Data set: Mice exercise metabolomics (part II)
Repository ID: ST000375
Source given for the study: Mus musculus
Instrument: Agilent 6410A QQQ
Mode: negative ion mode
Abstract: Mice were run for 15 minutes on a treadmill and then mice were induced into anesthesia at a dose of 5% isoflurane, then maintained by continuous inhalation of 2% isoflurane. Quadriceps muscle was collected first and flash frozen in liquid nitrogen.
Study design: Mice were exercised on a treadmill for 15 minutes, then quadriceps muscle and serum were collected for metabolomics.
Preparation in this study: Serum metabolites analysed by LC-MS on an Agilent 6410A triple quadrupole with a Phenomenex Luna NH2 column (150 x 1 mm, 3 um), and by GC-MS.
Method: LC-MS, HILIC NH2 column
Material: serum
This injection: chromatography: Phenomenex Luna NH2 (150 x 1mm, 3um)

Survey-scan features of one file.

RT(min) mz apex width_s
13.56 331.113 7.8e2 4
13.56 515.295 6.6e2 6
13.58 160.852 2.0e3 4
13.58 157.133 1.4e3 5
13.58 168.846 9.8e2 5
13.58 59.022 8.5e2 5
13.58 341.038 8.0e2 9
13.58 288.074 7.4e2 12
13.59 170.844 1.5e3 5
13.59 136.900 1.1e3 5
13.59 159.854 8.6e2 4
13.66 364.891 1.6e3 41
13.66 515.284 6.8e2 11
13.66 326.029 6.7e2 9
13.68 209.937 1.6e3 13
13.69 196.907 1.0e3 8
13.69 433.298 7.1e2 6
13.71 159.846 1.0e3 18
13.71 176.050 9.7e2 14
13.71 501.264 8.7e2 13
13.71 470.255 8.2e2 9
13.71 330.084 7.9e2 6
13.71 334.151 7.2e2 11
13.73 312.907 1.7e3 13
13.73 292.892 1.7e3 24
13.73 487.283 1.6e3 7
13.73 250.979 1.1e3 9
13.73 285.102 9.0e2 19
13.73 288.069 7.6e2 15
13.74 194.909 1.9e3 10
13.74 274.055 1.6e3 70
13.74 310.903 1.5e3 17
13.74 290.907 8.7e2 8
13.74 488.278 7.7e2 73
13.74 201.804 6.6e2 8
13.74 208.071 6.4e2 7
13.76 199.807 2.1e3 10
13.76 958.972 1.3e3 73
13.76 193.057 9.6e2 20
13.76 196.903 9.4e2 8
13.76 705.994 7.4e2 38
13.76 806.990 7.3e2 203
13.78 255.825 9.9e2 28
13.78 143.111 9.1e2 10
13.78 316.065 7.6e2 10
13.78 257.930 7.4e2 9
13.79 314.904 7.3e2 9
13.79 235.182 6.9e2 31
13.81 327.019 1.4e3 22
13.81 174.834 7.6e2 21
13.83 174.957 1.5e3 41
13.83 310.906 1.5e3 11
13.83 290.911 8.7e2 16
13.83 529.292 6.8e2 25
13.84 208.074 9.2e2 5
13.84 209.063 7.0e2 8
13.88 268.905 1.3e3 32
13.88 248.046 1.3e3 33
13.88 115.079 9.4e2 96
13.91 503.274 9.5e2 26
13.91 470.258 7.2e2 69
13.91 235.925 6.6e2 47
13.93 250.983 1.3e3 59
13.93 330.923 1.1e3 40
13.93 341.034 8.1e2 10
13.93 515.286 7.0e2 31
13.93 198.958 6.5e2 11
13.94 170.836 1.2e3 8
13.94 59.016 9.9e2 48
13.94 272.889 8.5e2 22
13.94 201.805 7.4e2 42
13.96 211.933 9.2e2 34
13.96 195.039 8.7e2 11
13.96 330.081 7.4e2 46
13.96 168.838 7.1e2 17
13.98 261.059 1.7e3 27
13.98 172.835 1.3e3 26
13.98 330.084 7.1e2 19
13.99 339.037 1.6e3 23
13.99 257.931 7.2e2 8
14.03 289.913 9.7e2 12
14.03 164.838 9.1e2 45
14.03 285.105 8.4e2 4
14.03 276.052 7.9e2 33
14.04 136.892 1.1e3 15
14.04 219.846 6.9e2 15
14.06 366.888 1.3e3 42
14.06 195.034 1.0e3 29
14.08 268.903 1.7e3 34
14.08 310.904 1.6e3 23
14.09 311.912 7.6e2 11
14.11 170.834 1.4e3 21
14.11 161.843 1.1e3 24
14.11 489.286 9.2e2 7
14.11 472.254 6.4e2 25
14.13 433.298 8.3e2 19
14.14 501.267 9.1e2 171
14.14 297.824 8.5e2 23
14.14 263.054 7.5e2 26
14.16 347.091 6.5e2 46
14.19 174.831 7.1e2 13
14.21 290.908 1.1e3 27
14.21 417.076 6.9e2 27
14.23 176.048 1.1e3 52
14.23 489.274 1.1e3 11
14.23 248.048 1.0e3 46
14.23 470.250 6.8e2 8
14.26 270.902 9.9e2 24
14.26 270.939 8.8e2 30
14.26 195.907 6.6e2 11
14.28 288.067 7.2e2 10
14.29 261.058 1.5e3 22
14.29 257.821 9.2e2 56
14.31 198.956 7.9e2 18
14.33 312.910 1.9e3 39
14.33 212.935 7.1e2 7
14.34 336.900 1.7e3 44
14.36 258.924 2.2e3 57
14.36 136.894 9.5e2 5
14.36 326.025 8.4e2 39
14.36 219.846 6.7e2 5
14.38 255.826 9.3e2 23
14.38 174.833 6.5e2 10
14.39 256.238 8.4e2 40
14.41 211.936 1.1e3 41
14.43 489.281 1.3e3 78
14.43 214.916 1.2e3 37
14.43 143.110 1.1e3 58
14.43 155.951 1.0e3 7
14.43 195.035 9.0e2 41
14.43 314.909 8.4e2 41
14.43 253.022 7.7e2 12
14.43 313.911 6.7e2 23
14.44 208.074 7.2e2 44
14.48 209.938 2.0e3 20
14.48 312.908 1.5e3 10
14.48 345.091 1.1e3 47
14.48 171.139 9.9e2 37
14.48 274.883 7.6e2 27
14.48 121.032 6.9e2 49
14.49 168.841 8.8e2 30
14.49 488.286 7.9e2 20
14.49 193.058 7.0e2 29
14.49 199.172 6.8e2 54
14.49 365.891 6.6e2 30
14.51 132.871 9.3e2 61
14.53 161.845 1.3e3 81
14.53 272.886 9.8e2 28
14.53 159.846 9.6e2 34
14.54 196.910 1.2e3 17
14.54 257.824 8.8e2 22
14.56 311.910 8.0e2 44
14.59 248.045 1.2e3 11
14.66 325.024 2.0e3 17
14.66 461.274 7.5e2 76
14.68 297.826 9.4e2 26
14.68 212.935 7.4e2 10
14.68 488.289 7.1e2 8
14.69 157.127 1.6e3 31
14.69 289.915 1.3e3 21
14.69 153.873 6.5e2 15
14.71 164.840 8.8e2 19
14.71 263.056 6.9e2 21
14.73 314.910 7.7e2 9
14.73 198.959 7.6e2 20
14.74 635.358 1.1e3 132
14.74 171.141 1.1e3 27
14.74 173.960 1.1e3 100
14.74 274.881 7.1e2 27
14.76 272.885 1.0e3 12
14.76 433.299 9.8e2 36
14.76 174.065 7.3e2 12
14.78 313.912 7.0e2 12
14.79 257.929 7.3e2 24
14.79 880.021 7.0e2 28
14.81 325.021 2.1e3 33
14.81 285.100 9.8e2 49
14.81 488.284 8.1e2 22
14.83 312.910 1.9e3 16
14.83 268.902 1.6e3 20
14.83 136.895 1.4e3 35
14.83 257.819 1.0e3 4
14.83 314.906 7.5e2 10
14.84 132.870 8.1e2 23
14.86 212.932 8.4e2 10
14.86 211.932 7.3e2 12
14.86 227.202 7.2e2 12
14.88 272.889 1.1e3 11
14.88 433.294 8.3e2 11
14.88 328.960 6.5e2 10
14.89 257.822 1.1e3 7
14.89 256.241 9.2e2 35
14.89 326.030 7.0e2 22
14.91 880.025 6.6e2 48
14.93 487.285 1.9e3 108
14.96 289.911 1.1e3 29
14.96 290.909 1.1e3 16
14.96 250.982 9.6e2 9
14.96 219.848 8.0e2 13
14.96 461.275 7.9e2 13
14.96 141.019 7.3e2 53
14.98 271.161 6.4e2 9
14.99 274.056 1.0e3 11
15.01 503.277 1.4e3 44
15.01 164.837 9.9e2 15
15.01 433.297 9.8e2 36
15.01 212.932 8.4e2 11
15.03 168.838 8.5e2 24
15.04 196.909 1.3e3 15
15.04 168.843 7.2e2 10
15.06 261.060 1.5e3 43
15.06 259.922 8.3e2 38
15.06 193.055 7.5e2 36
15.09 310.906 2.1e3 78
15.09 214.917 1.8e3 56
15.13 268.904 1.4e3 16
15.13 171.142 9.1e2 10
15.13 326.029 7.4e2 22
15.14 503.283 1.1e3 4
15.14 345.091 8.1e2 25
15.16 289.916 1.0e3 7
15.16 198.961 6.6e2 17
15.19 209.937 2.1e3 23
15.19 256.239 1.0e3 35
15.19 195.037 8.8e2 17
15.19 313.910 6.5e2 22
15.21 274.054 9.2e2 15
15.23 396.865 8.3e2 19
15.23 365.889 6.6e2 34
15.24 132.874 8.0e2 21
15.24 227.205 7.4e2 24
15.24 470.258 6.4e2 27
15.26 196.906 1.4e3 84
15.26 250.982 1.0e3 13
15.26 170.835 9.2e2 9
15.26 257.824 8.3e2 13
15.26 488.281 8.2e2 22
15.26 208.073 8.0e2 7
15.28 327.019 9.8e2 22
15.28 219.847 6.6e2 9
15.29 486.256 6.4e2 27
15.31 283.267 2.2e3 56
15.31 255.826 1.0e3 32
15.31 285.102 1.0e3 19
15.31 311.907 7.9e2 23
15.33 366.889 1.5e3 56
15.33 274.057 8.9e2 25
15.33 248.045 8.8e2 23
15.34 330.923 1.3e3 60
15.36 289.916 1.1e3 14
15.36 503.278 1.1e3 28
15.38 162.845 2.2e3 6
15.38 487.291 1.6e3 5
15.38 208.076 7.3e2 23
15.39 396.870 8.0e2 5
15.41 136.894 1.4e3 32
15.43 209.937 1.9e3 5
15.43 339.038 1.2e3 25
15.43 164.840 9.5e2 41
15.43 293.894 6.7e2 21
15.46 199.807 2.1e3 5
15.46 285.099 1.2e3 6
15.46 161.845 9.0e2 5
15.46 294.892 8.8e2 20
15.46 212.934 8.4e2 6
15.46 396.865 7.9e2 9
15.46 341.033 7.7e2 5
15.48 461.270 7.8e2 6
15.48 505.277 6.9e2 11
15.48 332.920 6.5e2 7
15.49 157.126 1.1e3 6
15.49 515.280 6.9e2 9
15.51 433.303 8.5e2 17
15.51 248.050 6.5e2 6
15.53 209.940 1.9e3 5
15.53 115.081 8.9e2 16
15.54 199.810 1.8e3 14
15.54 431.228 1.4e3 10
15.54 290.913 9.5e2 37
15.54 173.964 9.4e2 14
15.54 335.906 6.4e2 42
15.56 257.824 1.0e3 5
15.56 274.884 9.0e2 35
15.56 143.115 6.6e2 8
15.59 330.922 1.2e3 23
15.59 489.274 1.1e3 4
15.59 330.981 7.2e2 17
15.59 313.909 7.0e2 4
15.61 249.040 2.0e3 30
15.63 159.848 1.3e3 65
15.63 315.184 1.3e3 9
15.63 297.826 1.0e3 48
15.63 285.105 8.7e2 9
15.63 121.032 7.3e2 4
15.63 301.168 6.5e2 10
15.64 487.285 1.9e3 39
15.64 255.822 9.8e2 6
15.64 438.970 9.5e2 10
15.64 365.891 7.3e2 36
15.66 299.823 9.5e2 23
15.68 312.909 2.1e3 11
15.68 196.904 1.4e3 7
15.68 268.906 1.4e3 20
15.68 136.939 1.4e3 27
15.68 396.868 8.7e2 36
15.68 273.885 8.6e2 8
15.69 283.266 2.1e3 11
15.69 136.897 1.5e3 16
15.69 257.821 1.1e3 11
15.69 143.110 9.2e2 10
15.69 176.899 7.9e2 15
15.71 193.059 7.7e2 29
15.73 366.890 1.8e3 30
15.73 339.036 8.4e2 15
15.73 170.837 6.7e2 12
15.73 470.260 6.4e2 78
15.74 196.908 1.4e3 31
15.74 388.974 1.2e3 10
15.74 161.845 1.1e3 14
15.74 159.852 1.1e3 9
15.74 280.985 7.5e2 14
15.74 219.854 6.7e2 13
15.78 136.943 1.4e3 8
15.78 171.145 1.1e3 13
15.78 208.078 8.1e2 7
15.78 299.827 7.5e2 8
15.78 345.101 6.4e2 12
15.79 195.911 1.0e3 26
15.79 350.864 8.2e2 18
15.79 505.273 6.6e2 30
15.81 283.268 2.1e3 25
15.81 306.080 6.4e2 6
15.83 136.894 1.4e3 30
15.83 235.185 8.7e2 25
15.83 256.240 6.7e2 7
15.84 309.106 1.9e3 10
15.84 338.976 1.0e3 7
15.84 173.963 9.4e2 13
15.86 116.932 1.0e3 14
15.86 488.281 7.1e2 15
15.88 316.881 2.2e3 8
15.88 259.927 7.0e2 12
15.89 313.055 1.4e3 9
15.89 351.015 1.2e3 7
15.89 497.046 9.6e2 10
15.89 176.900 7.3e2 7
15.89 59.016 7.3e2 30
15.91 461.276 7.6e2 14
15.91 233.102 6.8e2 5
15.93 309.102 1.9e3 8
15.93 173.959 9.5e2 9
15.93 115.079 9.2e2 11
15.93 263.115 7.4e2 10
15.93 256.237 7.2e2 9
15.96 209.936 1.7e3 9
15.96 503.277 1.1e3 28
15.96 144.069 9.6e2 12
15.96 209.068 7.5e2 9
15.96 257.926 7.5e2 7
15.96 290.906 6.9e2 15
15.96 170.834 6.8e2 9
15.98 288.974 2.0e3 11
15.98 128.038 7.4e2 10
15.98 170.049 7.2e2 6
15.98 202.075 6.6e2 7
15.99 285.103 1.3e3 11
15.99 345.008 1.0e3 10
15.99 177.044 9.4e2 21
15.99 261.061 9.4e2 9
15.99 345.091 6.6e2 8
15.99 180.994 6.6e2 17
15.99 155.948 6.5e2 8
16.01 364.890 2.1e3 11
16.01 325.169 1.3e3 13
16.01 268.903 1.1e3 12
16.01 289.912 8.3e2 6
16.03 292.893 2.0e3 12
16.03 163.842 1.3e3 7
16.03 205.073 1.1e3 9
16.03 248.048 7.1e2 7
16.03 515.286 6.9e2 33
16.04 203.095 1.1e3 6
16.06 116.033 1.3e3 7
16.06 145.058 1.2e3 4
16.09 515.294 7.7e2 23
16.11 136.955 1.4e3 8
16.11 174.974 1.2e3 6
16.11 147.049 1.2e3 8
16.11 366.904 8.9e2 5
16.11 164.854 7.6e2 8
16.11 339.050 7.4e2 10
16.11 335.919 7.2e2 8
16.11 299.836 6.8e2 6
16.13 238.998 1.9e3 7
16.13 257.839 1.6e3 8
16.13 115.094 1.3e3 7
16.13 503.289 1.1e3 15
16.13 145.069 9.3e2 6
16.14 173.101 1.4e3 6
16.14 173.977 1.1e3 8
